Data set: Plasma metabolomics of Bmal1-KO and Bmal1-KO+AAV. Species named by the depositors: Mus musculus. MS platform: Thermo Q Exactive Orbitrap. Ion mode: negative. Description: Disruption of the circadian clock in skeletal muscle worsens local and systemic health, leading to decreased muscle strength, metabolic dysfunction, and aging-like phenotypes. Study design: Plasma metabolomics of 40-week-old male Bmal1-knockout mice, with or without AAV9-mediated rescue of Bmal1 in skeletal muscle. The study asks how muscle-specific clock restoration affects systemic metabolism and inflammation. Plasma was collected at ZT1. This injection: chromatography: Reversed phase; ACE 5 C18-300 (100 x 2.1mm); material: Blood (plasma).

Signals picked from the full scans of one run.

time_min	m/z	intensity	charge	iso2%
6.37	75.008	2.0e5	-	-
6.37	84.008	1.9e5	-	-
6.37	130.014	8.8e4	-	-
6.37	265.119	5.8e5	1	-
6.37	236.092	2.0e5	1	-
6.37	322.096	1.6e5	-	-
6.37	159.066	1.6e5	-	-
6.37	420.123	1.2e5	-	-
6.37	262.002	1.2e5	-	-
6.37	220.065	1.1e5	-	-
6.38	220.975	1.6e5	-	-
6.38	230.103	1.2e5	-	-
6.38	248.032	5.6e5	1	5
6.38	92.927	4.8e5	-	-
6.38	104.953	2.7e5	-	-
6.38	343.994	2.2e5	-	-
6.38	225.061	2.0e5	-	-
6.38	177.040	2.0e5	-	-
6.38	368.033	2.0e5	1	-
6.38	290.017	2.0e5	-	-
6.38	119.035	1.4e5	-	-
6.38	143.035	1.2e5	-	-
6.38	134.865	1.1e5	-	-
6.38	129.019	1.0e5	-	-
6.38	238.004	9.4e4	-	-
6.38	358.005	9.0e4	-	-
6.39	310.001	1.3e5	-	-
6.39	132.868	1.0e5	-	-
6.39	232.118	4.1e5	1	-
6.39	278.051	1.5e5	-	-
6.40	269.077	5.0e5	1	2
6.40	187.061	1.8e5	1	-
6.40	137.035	4.6e5	1	-
6.40	305.054	3.2e5	1	31
6.40	362.016	8.8e4	-	-
6.41	383.070	1.6e5	1	-
6.41	344.039	1.2e5	1	-
6.42	466.171	7.8e5	1	5
6.42	142.087	1.8e5	1	-
6.42	90.027	1.0e5	-	-
6.42	87.008	4.1e5	-	-
6.43	169.098	2.0e5	-	-
6.43	337.069	5.7e5	1	30
6.43	415.085	2.0e5	1	-
6.44	301.092	3.2e5	1	-
6.44	471.197	1.1e5	-	-
6.44	391.124	3.8e5	1	4
6.44	186.077	1.5e5	1	-
6.44	236.056	1.1e5	1	-
6.46	209.006	4.9e5	1	-
6.46	97.029	2.0e5	1	-
6.46	362.084	9.7e4	1	-
6.46	179.035	8.7e4	-	-
6.47	236.092	2.3e5	1	-
6.47	210.077	2.0e5	1	-
6.48	394.111	1.5e5	1	5
6.49	171.066	5.1e5	1	-
6.49	239.053	1.4e5	1	-
6.49	72.992	1.3e5	-	-
6.53	220.064	5.1e5	1	4
6.53	303.083	1.5e5	1	-
6.53	293.054	9.7e4	-	-
6.53	257.077	5.3e5	1	2
6.53	154.998	1.9e5	1	-
6.54	353.048	8.8e4	1	-
6.54	159.067	1.1e5	1	-
6.55	159.077	4.5e5	1	-
6.55	116.071	5.7e5	1	-
6.55	315.072	5.1e5	1	3
6.55	202.018	3.9e5	1	5
6.55	227.065	1.1e5	1	-
6.56	301.056	9.5e4	1	-
6.56	224.999	9.3e4	1	-
6.57	130.087	1.4e5	1	-
6.57	175.061	9.0e4	1	-
6.58	188.092	1.2e5	1	-
6.58	157.012	3.9e5	1	-
6.60	275.065	3.4e5	1	-
6.60	198.936	1.0e5	-	-
6.60	293.099	8.6e4	-	-
6.61	190.051	7.6e5	1	-
6.62	229.119	3.2e5	1	-
6.63	158.082	6.4e5	1	-
6.63	239.078	2.3e5	1	-
6.63	299.077	1.3e5	1	-
6.63	172.040	2.4e5	-	-
6.63	345.082	8.7e4	1	-
6.64	187.061	9.6e4	1	-
6.65	90.027	1.0e5	-	-
6.65	159.066	1.0e5	-	-
6.65	351.055	7.1e5	1	-
6.65	151.025	1.1e5	-	-
6.67	205.071	1.3e5	1	-
6.67	156.066	8.7e4	-	-
6.69	301.092	1.9e5	1	-
6.69	347.097	1.6e5	1	5
6.69	303.083	5.4e5	1	3
6.69	371.070	1.4e5	1	-
6.69	293.054	1.3e5	1	28
6.69	246.991	9.0e4	-	-
6.70	264.000	1.4e5	1	11
6.71	243.134	7.4e5	1	1
6.71	311.122	1.1e5	1	-
6.72	301.056	3.5e5	1	-
6.72	168.030	1.6e5	1	-
6.73	125.035	2.1e5	1	-
6.73	336.072	1.3e5	1	-
6.73	331.114	5.6e5	1	3
6.73	355.075	4.8e5	1	3
6.74	460.193	6.9e5	1	4
6.74	437.213	2.7e5	1	2
6.74	354.078	2.7e5	-	-
6.74	459.195	2.0e5	-	-
6.74	276.062	1.4e5	-	-
6.74	161.082	1.3e5	1	-
6.74	330.117	1.2e5	-	-
6.74	254.080	1.2e5	1	40
6.74	146.082	8.7e4	-	-
6.74	90.027	1.1e5	-	-
6.74	88.040	1.1e5	-	-
6.74	214.072	9.5e4	1	-
6.74	131.071	9.3e4	1	-
6.75	88.003	1.8e5	-	-
6.75	300.156	8.9e4	-	-
6.76	149.024	3.7e5	-	-
6.76	141.030	1.0e5	-	-
6.76	363.140	1.4e5	1	-
6.76	283.068	1.3e5	1	-
6.77	222.096	1.4e5	1	-
6.77	143.035	1.2e5	1	-
6.78	219.077	1.5e5	1	-
6.79	281.089	2.7e5	1	-
6.79	265.082	1.2e5	1	-
6.80	296.099	3.6e5	1	-
6.81	342.083	3.4e5	1	3
6.81	294.084	4.0e5	1	-
6.81	248.078	2.1e5	1	-
6.81	284.055	9.1e4	1	32
6.82	338.088	1.6e5	1	-
6.82	130.087	4.7e5	1	-
6.82	200.129	9.2e4	1	-
6.84	327.094	2.6e5	1	-
6.84	142.087	1.7e5	1	-
6.84	169.098	1.4e5	1	-
6.84	365.135	1.4e5	1	-
6.85	225.088	5.3e5	1	1
6.85	90.027	1.0e5	-	-
6.85	244.028	4.6e5	1	4
6.86	238.087	1.1e5	1	-
6.86	149.028	5.6e5	1	4
6.86	217.015	1.1e5	-	-
6.87	150.983	9.9e4	-	-
6.87	90.027	9.5e4	-	-
6.89	158.082	6.0e5	1	-
6.90	263.023	2.4e5	1	3
6.90	324.093	9.9e4	1	-
6.92	178.977	3.5e5	-	-
6.92	144.066	4.5e5	1	-
6.93	236.078	1.0e5	-	-
6.93	235.072	1.5e5	-	-
6.94	284.088	4.2e5	1	3
6.94	256.973	1.6e5	1	4
6.94	90.027	1.0e5	-	-
6.94	227.997	9.4e4	1	-
6.95	377.108	2.1e5	1	4
6.95	109.029	2.0e5	-	-
6.96	279.108	1.1e5	-	-
6.96	233.012	2.0e5	1	7
6.97	131.071	2.2e5	1	-
6.99	247.022	2.0e5	1	-
7.00	346.107	1.6e5	1	5
7.00	261.007	8.9e4	1	-
7.00	107.050	1.8e5	1	-
7.00	216.030	1.4e5	1	-
7.01	222.096	1.4e5	1	-
7.01	295.139	1.1e5	1	-
7.02	259.013	1.2e5	1	-
7.02	219.077	1.2e5	1	-
7.02	214.033	8.8e4	-	-
7.02	281.100	2.9e5	1	-
7.02	265.030	2.6e5	1	-
7.02	187.014	1.7e5	1	-
7.02	241.069	1.6e5	1	-
7.03	249.062	1.7e5	1	-
7.03	149.024	1.4e5	-	-
7.03	193.061	3.3e5	1	-
7.03	167.035	1.0e5	-	-
7.05	345.082	1.2e5	1	-
7.06	188.092	2.0e5	1	-
7.09	303.072	1.3e5	1	-
7.09	131.071	2.0e5	1	-
7.12	189.076	1.4e5	1	-
7.12	366.079	2.9e5	1	9
7.12	331.091	1.3e5	1	-
7.13	271.093	1.1e5	1	-
7.13	176.038	6.4e5	-	-
7.13	357.177	1.8e5	1	-
7.13	244.026	1.2e5	1	-
7.13	164.071	1.6e5	-	-
7.14	141.019	2.1e5	1	-
7.14	377.156	1.0e5	1	-
7.15	393.036	2.0e5	1	13
7.15	303.072	1.5e5	1	-
7.16	271.129	1.0e5	1	-
7.17	160.842	1.1e5	-	-
7.18	315.072	1.9e5	1	-
7.18	74.024	1.2e5	-	-
7.18	219.077	1.1e5	1	-
7.18	232.976	5.2e5	1	4
7.18	224.054	1.7e5	-	-
7.19	180.899	1.7e5	-	-
7.19	274.002	1.6e5	1	16
7.19	92.927	1.3e5	-	-
7.19	132.868	1.1e5	-	-
7.19	94.925	9.5e4	-	-
7.19	216.040	6.0e5	1	30
7.19	160.842	3.2e5	-	-
7.19	162.839	3.0e5	-	-
7.19	170.871	1.3e5	-	-
7.19	207.931	1.2e5	-	-
7.19	242.043	1.1e5	1	-
7.19	164.836	1.0e5	-	-
7.19	194.059	9.7e4	-	-
7.19	134.865	9.5e4	-	-
7.19	294.057	3.8e5	1	-
7.19	317.171	2.1e5	1	-
7.19	74.024	1.6e5	-	-
7.19	288.040	1.4e5	-	-
7.19	159.079	1.2e5	-	-
7.19	243.059	1.1e5	-	-
7.20	339.153	4.6e5	1	-
7.20	270.095	2.0e5	1	-
7.21	295.129	2.9e5	1	-
7.21	217.028	2.3e5	-	-
7.22	190.928	5.0e5	1	6
7.22	146.938	4.6e5	-	-
7.22	280.118	1.8e5	1	-
7.22	233.103	1.2e5	1	-
7.22	233.012	6.2e5	1	10
7.22	206.045	2.6e5	-	-
7.22	167.032	2.3e5	1	-
7.24	279.995	3.4e5	1	9
7.24	329.087	1.2e5	1	-
7.24	323.134	5.4e5	1	3
7.24	308.080	1.4e5	1	6
7.25	401.108	1.5e5	1	-
7.25	174.023	1.1e5	1	-
7.25	180.973	3.0e5	-	-
7.25	231.087	1.3e5	1	-
7.26	275.088	7.0e5	1	2
7.27	156.030	7.0e5	1	-
7.27	270.059	8.6e4	1	-
7.28	204.981	1.9e5	1	-
7.29	248.960	1.9e5	-	-
7.29	227.103	1.1e5	1	-
7.29	184.061	1.0e5	1	-
7.29	285.055	1.9e5	1	-
7.30	274.093	2.5e5	1	-
7.30	354.119	1.4e5	1	-
7.30	282.989	1.2e5	1	-
7.31	233.012	3.9e5	1	4
7.31	300.181	1.7e5	1	-
7.31	373.034	1.8e5	1	-
7.32	313.092	2.1e5	1	-
7.32	359.098	1.2e5	1	-
7.32	79.956	1.0e5	-	-
7.32	102.956	6.4e5	-	-
7.32	104.953	2.3e5	-	-
7.32	92.928	2.2e5	-	-
7.32	94.925	1.3e5	-	-
7.32	180.900	1.1e5	-	-
7.32	164.927	1.1e5	-	-
7.33	230.949	6.8e5	1	38
7.33	232.976	2.5e5	-	-
7.33	231.931	1.3e5	-	-
7.33	128.959	9.8e4	-	-
7.33	229.155	1.1e5	-	-
7.33	256.953	1.0e5	-	-
7.34	79.956	4.6e5	-	-
7.34	259.129	6.4e5	1	-
7.34	379.064	8.6e4	-	-
7.34	173.228	3.2e5	-	-
7.34	172.751	2.0e5	-	-
7.34	172.759	1.0e5	-	-
7.34	531.080	9.2e4	-	-
7.35	253.119	4.5e5	1	-
7.35	279.101	1.3e5	-	-
7.35	175.998	9.0e4	-	-
7.35	79.956	6.2e5	-	-
7.35	394.043	1.1e5	-	-
7.35	384.945	2.6e5	-	-
7.35	175.097	2.4e5	-	-
7.35	90.027	1.2e5	-	-
7.35	286.971	1.1e5	-	-
7.36	164.836	4.9e5	-	-
7.36	88.987	3.9e5	-	-
7.36	436.958	1.6e5	-	-
7.36	92.006	8.9e4	-	-
7.36	96.960	8.7e4	-	-
7.36	197.808	6.2e5	-	-
7.36	195.810	5.1e5	-	-
7.36	252.948	4.7e5	-	-
7.36	199.804	3.0e5	-	-
7.36	302.949	2.7e5	1	-
7.36	158.846	1.2e5	-	-
7.36	346.989	4.4e5	1	5
7.36	220.064	1.7e5	-	-
7.36	224.054	1.1e5	-	-
7.36	252.036	1.1e5	-	-
7.36	564.951	1.1e5	-	-
7.37	170.833	8.8e4	-	-
7.37	242.973	1.1e5	-	-
7.39	262.032	8.6e4	-	-
7.39	329.030	1.8e5	-	-
7.39	90.027	1.2e5	-	-
7.39	84.008	1.2e5	-	-
7.40	75.008	1.8e5	-	-
7.40	308.966	5.0e5	1	3
7.40	304.013	1.7e5	1	-
7.41	285.004	1.5e5	-	-
7.41	257.968	1.1e5	-	-
7.42	189.076	1.6e5	1	-
7.42	219.087	1.5e5	1	-
7.42	277.119	6.0e5	1	-
7.43	313.056	7.3e5	1	2
7.43	216.981	5.6e5	1	3
7.43	137.024	1.1e5	-	-
7.43	335.038	8.7e4	1	-
7.44	158.978	3.7e5	-	-
7.44	157.050	9.9e4	-	-
7.46	187.061	8.7e4	1	-
7.47	142.051	1.1e5	1	-
7.47	324.072	3.9e5	1	3
7.47	258.041	3.6e5	1	4
7.47	227.997	3.3e5	1	4
7.48	242.012	1.5e5	1	5
7.49	153.019	3.3e5	1	-
7.49	239.997	2.0e5	1	6
7.49	230.996	9.3e4	-	-
7.50	228.033	2.1e5	1	6
7.51	226.069	7.2e5	1	-
7.51	294.057	9.0e4	-	-
7.52	99.045	4.0e5	1	-
7.52	331.060	3.0e5	1	7
7.52	143.035	1.6e5	1	-
7.52	267.051	1.1e5	1	-
7.52	167.032	9.7e4	-	-
7.53	249.007	2.3e5	1	-
7.53	268.973	1.0e5	-	-
7.53	281.111	6.7e5	1	2
7.53	128.035	1.9e5	-	-
7.53	349.098	9.7e4	1	-
7.55	336.072	2.8e5	1	-
7.55	228.087	2.1e5	1	-
7.55	261.007	1.8e5	1	-
7.55	300.181	3.3e5	1	-
7.55	368.168	8.8e4	1	-
7.56	176.002	2.0e5	1	5
7.57	164.071	1.5e5	1	-
7.57	148.044	1.4e5	-	-
7.57	203.997	1.0e5	-	-
7.57	260.150	1.2e5	1	-
7.58	157.012	3.6e5	1	-
7.58	232.155	8.6e4	-	-
7.59	324.072	4.2e5	1	3
7.59	87.045	1.7e5	-	-
7.59	188.092	1.2e5	1	-
7.59	144.103	1.2e5	-	-
7.59	276.145	8.9e4	1	-
7.59	278.105	8.9e4	1	-
7.59	155.034	8.8e4	-	-
7.59	201.038	9.0e4	-	-
7.60	125.024	7.0e5	1	-
7.61	368.153	3.0e5	1	4
7.61	274.039	2.7e5	1	4
7.62	365.134	4.7e5	1	4
7.62	173.039	1.7e5	1	7
7.62	241.069	2.2e5	1	-
7.62	308.077	2.0e5	1	-
7.62	189.076	1.5e5	1	-
7.63	281.100	4.5e5	1	1
7.63	87.008	3.2e5	-	-
7.63	187.014	2.4e5	1	35
7.63	265.030	3.2e5	1	-
7.63	88.987	2.2e5	-	-
7.63	258.043	1.3e5	1	-
7.63	113.989	1.1e5	-	-
7.64	175.061	2.2e5	1	-
7.64	259.013	1.5e5	-	-
7.64	214.033	1.4e5	-	-
7.64	229.155	1.3e5	1	-
7.64	309.010	1.2e5	1	-
7.64	255.050	1.5e5	1	-
7.64	320.966	1.6e5	-	-
7.64	160.842	9.9e4	-	-
7.64	162.839	9.5e4	-	-
7.65	299.070	1.8e5	1	5
7.65	305.033	1.2e5	1	-
7.65	205.108	4.5e5	1	-
7.67	409.080	1.0e5	1	-
